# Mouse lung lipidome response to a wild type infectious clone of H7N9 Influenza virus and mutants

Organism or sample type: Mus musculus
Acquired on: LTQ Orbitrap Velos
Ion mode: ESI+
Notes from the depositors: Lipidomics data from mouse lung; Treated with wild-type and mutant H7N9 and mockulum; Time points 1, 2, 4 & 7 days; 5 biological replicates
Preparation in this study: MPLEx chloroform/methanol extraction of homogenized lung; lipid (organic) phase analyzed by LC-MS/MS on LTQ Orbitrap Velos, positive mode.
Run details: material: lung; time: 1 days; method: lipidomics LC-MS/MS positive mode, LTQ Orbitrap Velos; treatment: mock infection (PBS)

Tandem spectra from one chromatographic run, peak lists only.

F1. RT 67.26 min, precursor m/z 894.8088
641.494 27
639.497 44
626.589 24
613.481 88
612.495 24
598.488 45
597.485 39
596.484 25
579.533 35
578.523 46
577.518 87
575.483 31
549.482 27
321.238 28
319.220 40
184.073 999
135.117 36
124.999 28
123.117 28
121.101 41
109.101 40
95.086 47

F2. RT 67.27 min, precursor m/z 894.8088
877.819 377
876.841 67
859.828 98
639.611 106
621.617 534
620.638 307
619.539 86
613.603 140
605.612 73
599.654 77
598.630 74
597.592 89
595.673 150
594.596 111
593.586 148
592.617 61
579.599 358
578.639 272
577.577 999
575.535 94
551.601 75
549.600 59

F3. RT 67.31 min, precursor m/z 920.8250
903.874 63
902.866 85
875.861 113
857.733 189
839.804 55
838.766 137
835.756 140
621.667 143
620.474 99
619.540 999
618.582 122
605.553 142
604.521 56
603.555 906
593.508 438
592.654 75
591.596 88
579.570 59
577.548 832
576.529 71
575.583 165
339.308 84

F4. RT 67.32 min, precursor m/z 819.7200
802.729 993
801.764 706
800.868 155
784.845 119
634.541 103
601.626 79
577.632 81
576.578 361
575.528 463
574.525 336
563.514 113
548.522 356
547.521 360
546.474 307
545.524 82
522.506 216
521.499 364
520.472 281
519.713 77
185.986 145
184.972 353
183.982 999

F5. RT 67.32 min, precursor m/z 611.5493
419.999 91
415.033 93
401.988 117
357.067 372
356.070 999
355.069 776
300.064 180
299.061 205
287.007 97
286.008 250
285.220 383
285.010 386
284.267 131
283.265 85
282.055 120
281.050 249
267.211 166
240.090 98
239.095 127
222.084 120
221.084 405
149.045 302

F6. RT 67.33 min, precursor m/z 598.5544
589.861 199
581.548 744
580.563 999
566.802 127
563.610 215
553.372 313
543.571 209
541.345 164
540.347 184
539.370 118
538.379 118
535.466 758
525.471 215
517.579 110
507.378 138
480.995 116
469.556 133
467.343 199
337.268 174
319.311 243
283.115 130
262.929 140

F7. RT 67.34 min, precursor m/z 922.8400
922.846 684
904.857 55
877.702 20
859.823 277
837.763 306
642.570 21
640.531 54
639.561 29
621.665 51
620.636 25
605.584 124
604.662 20
603.581 504
579.652 84
578.563 38
577.581 999
575.551 112

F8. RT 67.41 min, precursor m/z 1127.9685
1111.182 401
1110.293 999
1109.462 512
1095.986 336
1092.068 532
1083.148 378
1080.192 236
1068.829 208
1067.977 827
1066.358 233
1065.130 199
1042.763 415
981.978 262
923.911 392
853.904 207
839.808 217
838.796 319
837.832 405
823.830 215
503.248 199
429.101 415
355.150 202

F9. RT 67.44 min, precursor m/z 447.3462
307.151 275
289.032 999
148.961 55
141.043 674
99.082 148
85.109 161

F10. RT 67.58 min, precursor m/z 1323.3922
1298.600 149
1253.332 71
1244.278 109
814.991 68
768.356 60
644.573 61
616.133 67
592.521 62
546.117 66
478.750 65
378.879 58
250.132 55
238.080 161
237.079 999
223.062 66
206.976 59
183.910 67
149.045 85
124.099 49

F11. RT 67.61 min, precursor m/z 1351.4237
1335.381 343
1334.363 526
1321.919 291
1294.818 198
1293.063 138
1278.305 194
1276.394 141
1275.558 999
1274.777 550
1237.989 382
1228.270 116
1216.881 136
1206.223 244
1194.293 152
1092.115 223
1089.263 131
1053.371 283
823.807 111
817.439 136
683.647 164
457.406 120
362.090 139

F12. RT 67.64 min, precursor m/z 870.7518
787.976 28
614.478 144
613.481 237
588.172 28
577.514 35
524.581 25
504.020 25
447.327 27
402.096 28
371.211 23
319.223 156
293.208 116
276.204 46
275.200 81
190.132 23
186.077 51
185.076 99
184.073 999
119.085 22
95.085 45

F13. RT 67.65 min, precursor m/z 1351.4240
1334.310 156
1333.248 593
1291.617 158
1289.401 585
1274.443 999
1263.304 217
1257.414 110
1237.552 176
1177.256 273
1148.984 137
1122.930 283
1119.869 284
1114.452 100
1085.016 219
983.928 194
841.018 176
839.801 103
775.554 198
750.605 176
653.941 125
595.045 188
577.492 112

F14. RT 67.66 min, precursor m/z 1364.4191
1364.423 999
1346.298 409
1302.540 126
1286.296 54
1262.157 153
1146.959 281
922.439 158
878.078 212
739.631 60
729.657 254

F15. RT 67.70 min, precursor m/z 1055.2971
417.034 175
415.036 229
361.026 224
360.028 213
359.028 557
357.067 413
356.070 472
355.070 999
344.976 205
342.018 167
341.017 366
300.061 283
299.062 841
285.010 417
282.051 235
281.051 702
239.095 468
225.043 679
222.085 205
221.084 992
167.055 184
149.045 960

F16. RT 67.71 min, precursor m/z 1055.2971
416.037 177
415.036 269
360.029 229
359.028 535
356.070 484
355.069 999
344.976 167
342.019 150
341.018 377
300.062 248
299.062 741
286.009 109
285.010 391
282.051 163
281.051 556
239.095 338
226.043 127
225.043 506
222.084 201
221.084 862
167.055 137
149.045 744

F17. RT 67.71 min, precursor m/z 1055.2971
1038.217 146
1022.211 41
578.065 73
577.031 66
504.126 327
503.137 365
430.098 334
429.104 445
416.132 44
415.146 60
356.074 550
355.070 999
341.996 103
341.001 214
325.023 49
282.037 205
281.048 481
267.955 55
266.996 138
264.986 53
250.925 49
248.982 43

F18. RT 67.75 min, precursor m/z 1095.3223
1079.212 264
1078.286 999
1064.238 344
1051.070 424
1042.619 349
1037.835 581
1035.985 754
1009.154 267
979.370 250
922.030 289
906.653 362
904.989 236
838.807 302
795.971 270
762.453 427
746.710 285
731.947 246
664.536 304
601.425 241
512.597 251
405.486 277
270.193 298

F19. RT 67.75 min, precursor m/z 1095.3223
1078.278 371
1077.215 999
1065.452 79
1057.741 111
1048.276 79
1036.061 102
1034.321 121
1033.189 85
1011.046 207
1008.041 94
1006.883 173
998.139 78
996.090 217
983.476 119
968.218 149
910.625 81
837.889 190
822.046 98
785.778 79
667.708 150
582.703 87
491.368 97

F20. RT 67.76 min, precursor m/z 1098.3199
1080.181 999
1067.984 324
1063.203 280
1045.799 313
1039.628 156
1037.728 343
1035.300 347
1022.042 191
1020.871 204
1000.134 336
998.969 594
980.992 151
939.923 321
926.953 211
926.060 306
903.934 184
879.988 154
870.918 178
814.476 310
728.943 158
461.477 216
305.807 175

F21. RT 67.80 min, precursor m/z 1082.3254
1065.078 999
1048.089 423
1047.140 263
1038.353 162
1037.102 303
1022.135 167
1011.071 295
953.184 209
942.350 194
866.354 177
838.869 165
835.820 210
785.639 289
722.661 191
577.540 208
576.617 332
506.395 676
505.290 496
438.234 190
429.119 371
355.047 406
249.064 168

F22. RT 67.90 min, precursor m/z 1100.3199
1083.084 493
1081.982 999
1064.182 431
1043.759 315
1040.713 295
1039.495 481
1038.377 265
1037.199 461
1026.123 575
990.319 326
986.964 311
976.042 274
909.009 333
893.584 901
818.528 555
687.010 264
595.525 362
589.809 297
573.676 291
551.706 295
489.122 267
311.187 377

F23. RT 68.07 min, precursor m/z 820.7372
680.224 241
638.584 416
610.846 276
571.465 464
565.424 426
550.483 562
549.476 999
454.524 238
415.935 241
392.781 269
321.914 237
275.842 264
261.135 232
233.849 275
202.963 242
192.222 263
184.072 917
156.106 258
138.977 221
109.101 321

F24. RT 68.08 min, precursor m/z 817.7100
800.758 301
799.768 188
798.757 91
782.780 35
604.573 37
578.579 63
577.636 30
576.571 73
575.530 48
572.568 37
571.617 27
550.541 170
549.542 96
544.603 59
543.574 38
524.595 25
496.500 125
495.441 125
186.023 35
184.999 138
184.048 999

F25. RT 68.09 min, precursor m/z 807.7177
715.236 46
624.570 128
587.317 43
263.784 43
210.112 297
204.072 42
196.095 43
185.077 70
184.073 999
154.872 42
146.981 53
93.097 37

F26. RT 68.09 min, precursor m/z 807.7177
790.786 738
789.750 999
788.959 220
772.982 229
762.754 244
749.655 653
748.680 939
747.720 215
666.785 201
625.603 189
580.611 273
552.550 290
550.548 217
549.789 184
548.469 350
534.561 235
533.627 188
524.589 187
523.518 226
506.457 184
210.157 230
184.021 349

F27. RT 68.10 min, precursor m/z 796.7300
725.976 48
643.375 54
569.459 112
565.750 51
547.469 119
543.437 190
525.463 60
524.464 107
521.455 216
482.270 60
427.062 69
372.129 50
308.098 52
263.925 52
240.188 63
205.135 49
184.073 999
168.150 51
145.885 48
97.903 42
95.086 52
94.049 51

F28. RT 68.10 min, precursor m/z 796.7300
779.820 65
778.720 32
737.669 85
655.624 75
625.599 53
597.563 131
571.502 150
569.541 567
552.622 25
551.601 69
550.627 73
549.553 65
547.656 64
543.517 999
541.492 156
525.600 82
524.529 157
523.542 127
522.484 64
521.512 139
515.541 159
493.442 27

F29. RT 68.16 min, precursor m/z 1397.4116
1379.384 205
1353.894 121
1348.623 999
1347.819 401
1145.053 96
1112.918 56
1051.884 41
977.478 184
875.519 44
779.037 74
757.546 133
702.688 81
602.776 38
533.254 214
355.003 179

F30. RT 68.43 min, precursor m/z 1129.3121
429.088 174
415.037 239
361.026 254
360.029 256
359.028 692
357.067 322
356.070 357
355.070 971
342.017 158
341.018 523
300.062 222
299.061 806
285.009 412
282.052 192
281.051 639
239.095 475
226.043 162
225.043 759
222.085 236
221.084 999
167.055 161
149.045 873

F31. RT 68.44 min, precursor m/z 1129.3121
400.984 155
360.029 236
359.028 591
356.070 138
355.070 369
344.976 230
342.018 162
341.018 412
300.062 188
299.062 667
286.010 185
285.010 579
282.052 156
281.051 581
266.999 153
239.095 350
226.043 157
225.043 715
222.085 176
221.084 841
167.055 179
149.045 999

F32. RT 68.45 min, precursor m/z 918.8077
901.776 994
900.949 38
883.858 256
647.458 35
645.537 238
623.628 262
621.622 37
619.621 99
617.546 37
605.660 47
604.629 50
603.687 158
601.648 110
599.593 332
597.597 272
575.638 173
573.532 999
313.216 203
311.267 109
293.199 40
287.156 34
243.265 39

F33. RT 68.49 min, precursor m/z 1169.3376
1152.279 999
1139.650 268
1134.314 229
1125.259 150
1111.774 147
1110.315 151
1105.187 135
1096.120 110
1071.694 136
1067.535 151
1053.866 126
1047.811 116
1047.100 180
1029.479 115
898.851 145
820.402 154
775.615 104
573.399 147
538.544 129
506.448 122
471.411 114
298.345 191

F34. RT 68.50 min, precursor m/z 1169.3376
1153.060 216
1152.291 757
1151.239 999
1134.055 349
1133.083 318
1112.103 289
1111.231 299
1110.160 363
1109.099 681
1106.121 319
1065.973 180
1037.272 454
1027.937 335
1008.969 215
995.152 230
968.007 167
882.989 233
849.875 326
768.960 268
761.616 177
639.687 194
578.771 224

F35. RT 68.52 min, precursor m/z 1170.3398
1155.242 343
1154.188 719
1136.561 325
1126.266 416
1113.303 336
1109.154 292
1073.168 313
988.723 999
979.993 400
971.482 324
919.749 740
838.795 469
797.797 540
777.504 699
687.793 416
651.219 504
563.148 294
560.242 378
540.564 496
506.093 382
479.467 539
371.245 580

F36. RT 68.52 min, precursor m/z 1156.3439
1139.106 999
1111.992 407
1101.141 558
1097.384 585
1093.994 539
1079.157 430
1033.970 348
1030.687 269
998.726 403
990.000 635
940.092 360
911.242 244
909.007 306
899.645 268
883.826 218
871.240 440
825.734 506
747.700 240
503.115 186
429.117 505
342.063 397
340.960 233

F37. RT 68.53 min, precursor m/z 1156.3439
1140.135 260
1138.987 808
1137.950 757
1128.408 191
1120.981 230
1120.137 129
1111.047 176
1103.381 143
1097.365 183
1095.992 236
1092.925 140
1090.979 228
1078.027 183
1068.135 164
1061.015 258
968.684 201
677.696 196
617.609 135
550.432 138
429.126 999
355.218 344
340.992 193

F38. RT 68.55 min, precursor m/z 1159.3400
1141.257 640
1140.535 478
1122.885 337
1120.842 547
1116.137 373
1114.178 611
1098.687 541
1096.171 999
1078.145 388
1061.064 375
1054.312 354
955.991 345
895.955 629
888.912 327
880.151 331
827.860 446
667.426 331
603.649 382
506.402 463
431.194 588
430.124 529
355.146 735

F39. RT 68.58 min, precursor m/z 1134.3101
1117.174 265
506.194 209
505.190 208
434.173 200
433.163 618
432.103 598
431.085 959
430.083 534
429.133 307
359.017 318
358.026 408
357.052 999
356.054 397
355.073 428
342.980 338
342.003 208
341.059 245
282.987 253
282.003 231
280.970 371
268.995 164
267.021 180

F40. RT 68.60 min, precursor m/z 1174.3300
1157.382 200
1156.371 999
1124.267 93
1121.516 103
1116.362 122
1114.407 184
1112.395 163
1092.945 145
1075.096 216
1060.708 129
991.405 86
974.691 91
921.698 183
890.272 199
792.354 198
736.601 112
728.497 99
647.653 117
613.524 103
592.357 110
357.371 158
350.275 159

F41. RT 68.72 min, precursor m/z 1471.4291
1454.381 43
1423.593 999
1422.103 41
1412.569 88
1300.413 47
1199.858 41
1127.050 43
1116.057 36
979.300 61
899.691 25
889.681 27
878.677 22
877.537 27
874.528 26
873.524 253
863.613 28
855.701 72
829.041 20
757.474 60
599.780 28
461.345 60

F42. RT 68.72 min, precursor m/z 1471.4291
1453.534 252
1422.558 999
1421.831 521
1401.753 162
1199.762 82
1152.188 45
1006.900 132
793.351 64
428.323 110

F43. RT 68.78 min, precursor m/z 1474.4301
1430.525 46
1425.422 999
1424.156 124
1276.664 52
1202.457 51
1112.157 240
1053.482 113
1002.063 46
925.897 73
899.549 33
875.758 114
873.769 270
599.531 93
360.204 46
341.000 58
311.142 30

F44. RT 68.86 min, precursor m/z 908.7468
891.857 999
891.239 80
873.832 72
863.772 120
649.597 47
637.609 139
635.583 167
623.596 53
613.626 31
611.593 137
609.564 146
599.650 39
587.572 192
577.587 28
575.588 710
573.570 25
561.564 60
337.326 23
313.315 30
299.287 48
281.225 37
197.050 86

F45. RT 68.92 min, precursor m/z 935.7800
919.802 32
918.853 999
918.079 104
900.804 55
877.893 72
875.767 127
683.457 29
650.574 50
649.640 22
638.556 188
637.619 57
636.564 228
635.673 53
604.678 27
603.547 41
602.584 405
601.559 167
600.782 41
587.745 29

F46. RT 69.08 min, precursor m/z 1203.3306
400.985 143
360.029 191
359.028 521
355.069 301
344.976 264
342.017 109
341.018 390
300.061 202
299.061 740
286.008 138
285.009 479
282.051 163
281.051 597
266.999 118
239.094 340
226.043 109
225.042 760
222.084 157
221.084 668
209.012 85
167.055 204
149.045 999

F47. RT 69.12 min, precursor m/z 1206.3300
1189.229 454
1173.207 204
505.155 665
504.221 314
503.066 475
433.202 264
432.137 475
431.030 999
430.043 566
429.096 842
359.052 274
357.992 173
357.016 872
356.072 573
355.014 902
343.009 400
342.056 312
340.998 390
326.984 210
283.000 382
282.057 243
281.065 744

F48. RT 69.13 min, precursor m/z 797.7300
780.799 252
779.746 41
738.706 20
580.630 204
579.643 161
578.607 82
554.561 36
553.628 51
552.558 888
551.527 927
550.537 463
549.524 101
526.529 454
525.540 617
524.520 999
523.522 977
522.514 590
521.530 106
498.567 183
497.505 234
496.488 139
495.505 45

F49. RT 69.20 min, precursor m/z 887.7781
871.813 28
870.858 999
870.069 230
869.237 40
852.926 95
844.431 27
631.630 73
615.700 38
603.716 62
602.634 211
601.684 177
600.603 50
592.572 41
591.635 64
590.669 143
589.636 136
588.542 165
587.628 31
586.881 58
578.647 149
577.634 34
559.547 29

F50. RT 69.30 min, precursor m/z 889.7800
872.825 999
871.868 252
871.056 149
854.995 98
853.925 104
829.759 183
633.730 168
622.852 82
621.607 153
619.539 84
618.577 138
617.559 78
611.576 93
609.626 125
607.505 128
593.690 119
592.574 178
590.590 287
576.813 172
575.725 176
573.640 141
547.618 91

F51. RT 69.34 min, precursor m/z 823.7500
806.786 327
805.856 30
606.672 31
605.722 33
580.610 73
579.562 70
578.563 535
577.563 567
576.578 236
575.588 44
552.544 542
551.555 666
550.560 999
549.557 775
548.536 367
547.562 101
526.528 263
525.547 411
524.525 357
523.498 234
522.504 91
521.494 37

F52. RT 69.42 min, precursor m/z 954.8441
954.838 999
937.959 36
937.077 89
936.258 37
919.145 18
912.899 13
895.930 23
894.960 26
700.813 15
692.777 17
674.633 99
673.661 41
672.600 116
671.618 25
625.713 15
624.704 55
623.529 69
602.723 14
601.395 18
598.403 16
575.671 26
573.598 19

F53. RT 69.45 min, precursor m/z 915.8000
898.894 999
898.027 330
897.128 100
884.011 64
880.824 98
870.787 59
856.827 130
855.819 286
659.547 95
636.635 48
619.557 66
617.610 45
616.571 157
615.488 146
604.584 55
603.543 50
602.681 108
601.668 93
576.618 45
575.579 105
574.526 67
573.627 98

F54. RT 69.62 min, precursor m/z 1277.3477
1261.429 109
1245.141 171
1023.436 68
578.239 73
505.211 260
504.230 225
503.152 435
431.166 312
430.184 357
429.147 761
415.131 75
357.073 230
356.110 405
355.099 999
343.072 106
342.070 156
341.077 413
327.074 113
325.053 102
282.058 104
281.022 373
266.976 61

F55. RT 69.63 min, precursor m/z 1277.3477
1260.606 74
1244.503 129
1243.587 47
726.093 62
577.053 80
504.198 346
503.153 463
430.156 319
429.208 668
416.119 71
415.076 72
369.162 69
356.118 393
355.050 999
342.020 122
341.002 386
327.048 110
326.088 56
325.017 136
282.050 112
281.032 449
267.029 90

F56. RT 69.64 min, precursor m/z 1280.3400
1263.347 137
1247.419 134
579.334 155
506.195 164
505.161 429
504.114 232
503.165 260
432.153 300
431.120 688
430.181 506
429.118 405
359.129 139
358.132 224
357.064 509
356.087 442
355.151 999
343.110 240
342.051 191
341.061 269
283.170 203
282.085 236
281.044 300

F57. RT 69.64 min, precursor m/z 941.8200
924.996 255
923.827 999
897.716 100
897.094 124
882.892 128
881.936 248
856.710 116
691.708 74
687.663 151
685.733 128
671.617 107
662.919 127
661.693 215
659.650 97
646.672 86
602.648 100
599.656 89
577.692 124
576.697 159
575.563 132
574.514 74
550.532 116

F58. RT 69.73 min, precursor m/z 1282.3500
1265.477 195
1249.449 231
508.251 263
507.223 308
505.233 516
504.321 224
503.381 276
433.178 273
432.208 546
431.126 999
430.154 604
429.095 318
358.153 349
357.179 919
356.109 772
355.063 475
344.091 194
343.140 296
342.084 280
328.120 197
283.103 289
281.152 292

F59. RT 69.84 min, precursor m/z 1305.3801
1289.273 999
1263.468 265
1249.148 145
1246.120 201
1245.456 180
1207.343 154
1173.494 145
1161.412 343
1151.018 300
1149.019 187
1107.332 196
1067.758 367
1041.083 184
949.565 311
872.732 314
870.717 251
804.768 168
664.568 299
610.552 181
561.579 140
342.685 259
326.867 187

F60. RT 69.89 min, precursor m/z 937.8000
920.829 999
919.991 104
902.825 59
650.530 32
640.580 57
639.591 29
638.566 208
637.527 96
636.488 44
635.510 31
616.610 78
615.526 46
604.572 327
603.588 193
602.567 21
601.521 23
592.617 42
591.664 23
590.660 63
589.665 29
339.293 22
299.217 23
